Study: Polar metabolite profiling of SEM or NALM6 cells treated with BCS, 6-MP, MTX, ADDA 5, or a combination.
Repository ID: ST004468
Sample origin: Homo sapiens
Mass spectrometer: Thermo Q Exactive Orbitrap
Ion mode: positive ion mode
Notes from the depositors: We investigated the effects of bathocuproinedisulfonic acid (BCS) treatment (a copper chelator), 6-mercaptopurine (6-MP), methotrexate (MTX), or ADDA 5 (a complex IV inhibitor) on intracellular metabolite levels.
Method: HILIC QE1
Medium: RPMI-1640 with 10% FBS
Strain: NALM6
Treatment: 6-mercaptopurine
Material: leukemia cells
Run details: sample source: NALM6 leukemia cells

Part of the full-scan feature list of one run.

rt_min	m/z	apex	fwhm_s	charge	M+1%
14.41	87.091	4.0e4	8	-	-
14.41	448.232	3.7e4	10	-	-
14.41	179.060	3.7e4	21	-	-
14.41	100.039	3.5e4	21	-	-
14.41	174.997	3.5e4	41	-	-
14.44	376.005	4.2e4	18	-	-
14.44	403.117	3.3e4	23	-	-
14.49	202.108	4.0e4	7	-	-
14.52	125.084	4.3e5	5	-	-
14.52	142.948	4.3e4	52	-	-
14.55	328.175	3.4e4	21	-	-
14.55	171.040	3.3e4	13	-	-
14.57	170.044	3.3e4	38	-	-
14.60	167.092	3.9e4	20	-	-
14.60	209.153	3.2e4	28	-	-
14.63	153.090	5.2e4	105	-	-
14.63	124.094	5.1e4	11	-	-
14.63	219.174	3.7e4	13	-	-
14.63	214.143	3.4e4	36	-	-
14.63	233.084	3.3e4	10	-	-
14.63	151.021	3.2e4	10	-	-
14.66	286.248	8.3e4	206	-	-
14.66	88.021	4.2e4	54	-	-
14.66	448.232	4.1e4	60	-	-
14.66	204.086	3.9e4	11	-	-
14.66	183.040	3.6e4	39	-	-
14.66	310.008	3.4e4	15	-	-
14.66	130.159	3.2e4	11	-	-
14.68	159.076	9.1e4	49	-	-
14.68	419.112	4.7e4	31	-	-
14.68	211.071	4.5e4	168	-	-
14.68	87.092	4.1e4	29	-	-
14.68	215.139	4.1e4	39	-	-
14.68	128.143	3.7e4	46	-	-
14.68	273.032	3.6e4	41	-	-
14.68	352.168	3.5e4	54	-	-
14.68	314.195	3.4e4	10	-	-
14.68	244.154	3.3e4	16	-	-
14.68	710.075	3.3e4	13	-	-
14.71	125.084	4.1e5	28	-	-
14.71	132.065	3.6e4	25	-	-
14.71	157.080	3.5e4	74	-	-
14.71	193.133	3.3e4	18	-	-
14.74	118.090	3.9e4	18	-	-
14.74	457.303	3.3e4	18	-	-
14.82	118.122	4.7e4	116	-	-
14.82	301.089	4.0e4	46	-	-
14.82	182.009	3.7e4	46	-	-
14.82	183.149	3.4e4	82	-	-
14.85	135.055	3.7e4	38	-	-
14.87	118.090	3.5e4	13	-	-
14.90	734.981	7.1e4	29	-	-
14.90	355.154	5.5e4	70	-	-
14.90	621.442	4.6e4	21	-	-
14.90	274.994	4.1e4	25	-	-
14.90	152.082	3.9e4	20	-	-
14.90	97.039	3.8e4	23	-	-
14.90	144.102	3.7e4	38	-	-
14.90	227.102	3.7e4	26	-	-
14.93	165.066	5.1e4	67	-	-
14.96	171.047	3.6e4	65	-	-
14.98	100.063	6.6e5	10	-	-
14.98	85.039	3.0e5	10	-	-
14.98	72.068	1.7e5	15	-	-
14.98	190.034	4.2e4	47	-	-
14.98	206.066	4.0e4	21	-	-
15.01	409.072	5.1e5	20	1	13
15.01	414.026	1.8e5	20	-	-
15.01	436.009	5.9e4	18	-	-
15.01	143.045	3.4e4	87	-	-
15.04	206.113	8.1e4	29	-	-
15.04	100.039	4.1e4	39	-	-
15.04	140.045	3.5e4	47	-	-
15.04	543.269	3.4e4	23	-	-
15.07	338.341	4.1e4	36	-	-
15.09	327.139	1.8e5	44	-	-
15.09	710.077	5.7e4	21	-	-
15.09	101.067	5.2e4	47	-	-
15.09	384.158	3.7e4	13	-	-
15.12	176.139	2.3e5	118	-	-
15.12	202.118	1.8e5	57	-	-
15.12	449.336	9.1e4	185	-	-
15.12	170.081	4.9e4	64	-	-
15.12	336.325	4.6e4	70	-	-
15.12	478.919	4.6e4	23	-	-
15.12	122.060	4.2e4	16	-	-
15.12	471.269	4.1e4	47	-	-
15.12	219.174	3.9e4	74	-	-
15.12	168.029	3.6e4	11	-	-
15.12	149.059	3.5e4	34	-	-
15.15	424.965	5.2e4	13	-	-
15.15	221.113	5.1e4	46	-	-
15.15	118.090	4.2e4	26	-	-
15.15	196.133	4.1e4	59	-	-
15.15	76.039	3.7e4	29	-	-
15.15	205.060	3.2e4	64	-	-
15.17	430.000	3.3e5	21	1	16
15.17	102.074	2.7e5	28	-	-
15.17	118.082	4.4e4	96	-	-
15.17	88.021	3.4e4	10	-	-
